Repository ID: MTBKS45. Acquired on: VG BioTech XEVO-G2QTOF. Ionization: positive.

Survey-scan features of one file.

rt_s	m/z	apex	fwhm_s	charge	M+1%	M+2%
14	186.956	6.3e2	1	-	-	-
26	186.957	6.6e2	2	-	-	-
42	146.166	2.3e3	3	1	11	-
43	143.997	9.4e2	4	-	-	-
43	151.036	3.6e3	4	-	-	-
43	312.921	9.3e2	3	-	-	-
43	149.953	6.8e2	3	-	-	-
43	114.988	1.0e3	3	-	-	-
43	132.997	7.9e2	1	-	-	-
43	128.019	5.6e3	4	-	-	-
43	223.990	4.5e3	3	-	-	-
43	125.986	2.6e3	4	-	-	-
43	112.007	2.4e3	4	-	-	-
43	214.918	9.7e2	1	-	-	-
44	110.009	1.3e4	4	-	-	-
44	200.974	3.9e3	3	-	-	-
44	201.975	1.3e3	3	-	-	-
44	129.021	9.9e2	4	-	-	-
44	184.962	8.0e2	2	-	-	-
44	198.941	3.2e3	3	-	-	-
44	182.963	2.1e3	3	-	-	-
44	202.972	1.4e3	3	-	-	-
44	132.998	1.0e3	4	1	14	-
44	156.015	7.4e2	3	-	-	-
44	153.033	7.0e2	4	-	-	-
44	183.964	6.9e2	1	-	-	-
44	111.010	2.4e3	4	-	-	-
44	225.988	1.8e3	3	-	-	-
44	224.991	1.7e3	3	-	-	-
44	216.952	1.5e3	4	-	-	-
44	242.001	8.4e2	4	-	-	-
44	130.017	1.0e3	4	-	-	-
45	131.129	5.0e3	7	1	12	-
45	239.967	1.0e3	3	-	-	-
45	114.103	3.3e3	3	1	10	-
45	214.921	8.4e2	1	-	-	-
46	116.071	1.7e3	2	-	-	-
46	133.097	6.7e2	2	-	-	-
47	236.906	1.0e3	1	-	-	-
47	322.865	1.3e3	1	-	-	-
47	320.868	3.3e3	2	-	-	-
47	336.844	1.6e3	2	-	-	-
47	406.950	8.2e2	1	1	21	37
47	404.830	6.4e2	1	1	16	46
47	488.793	1.1e3	1	1	23	61
47	488.787	1.1e3	2	1	25	47
48	292.969	6.7e2	2	-	-	-
48	209.010	1.8e3	2	-	-	-
48	376.933	1.3e3	2	-	-	-
48	710.651	1.1e3	1	-	-	-
48	544.731	4.5e3	3	-	-	-
49	712.652	8.4e2	2	-	-	-
49	628.697	7.7e2	1	-	-	-
49	880.578	9.9e2	2	-	-	-
49	543.735	9.1e2	2	-	-	-
49	962.540	8.7e2	1	-	-	-
49	290.848	2.0e4	3	1	4	32
49	460.769	3.3e3	2	-	-	-
49	334.990	1.1e3	1	-	-	-
49	796.617	7.8e2	2	-	-	-
49	962.526	7.5e2	1	1	65	-
49	122.925	1.2e4	3	1	1	16
49	458.771	7.1e3	3	-	-	-
49	546.728	1.2e3	1	-	-	-
49	964.536	1.1e3	1	1	40	46
49	628.689	9.6e2	2	-	-	-
49	114.103	8.4e2	2	-	-	-
49	206.887	2.0e4	3	1	3	23
49	542.732	8.4e3	3	-	-	-
49	710.655	1.3e3	1	-	-	-
49	878.578	7.8e2	2	1	49	-
49	626.696	1.6e3	2	-	-	-
49	794.616	9.8e2	2	-	-	-
49	374.810	1.7e3	2	-	-	-
49	462.766	7.1e2	1	-	-	-
49	294.845	7.6e2	3	-	-	-
49	632.650	6.8e2	1	-	-	-
50	296.809	7.2e2	2	-	-	-
50	672.844	6.4e2	1	-	-	-
50	502.917	9.4e2	1	1	15	43
50	336.991	7.8e2	1	-	-	-
50	586.879	1.4e3	1	-	-	-
50	670.840	1.3e3	2	-	-	-
50	189.160	1.3e3	4	1	16	-
50	418.954	3.7e3	2	1	13	32
50	334.993	2.9e3	1	1	13	-
50	151.951	1.3e3	1	-	-	-
50	380.768	9.5e2	1	-	-	-
50	319.874	9.2e2	2	-	-	-
50	265.921	9.0e2	1	-	-	-
50	235.913	7.6e2	1	-	-	-
50	251.032	1.5e4	2	1	10	17
50	349.886	9.7e2	1	-	-	-
50	532.707	7.0e2	1	-	-	-
50	183.960	6.5e2	2	-	-	-
50	292.934	1.1e3	1	-	-	-
51	208.973	3.8e3	2	-	-	-
51	212.851	3.8e3	3	-	-	-
51	181.962	3.6e3	2	-	-	-
51	280.819	7.9e2	1	-	-	-
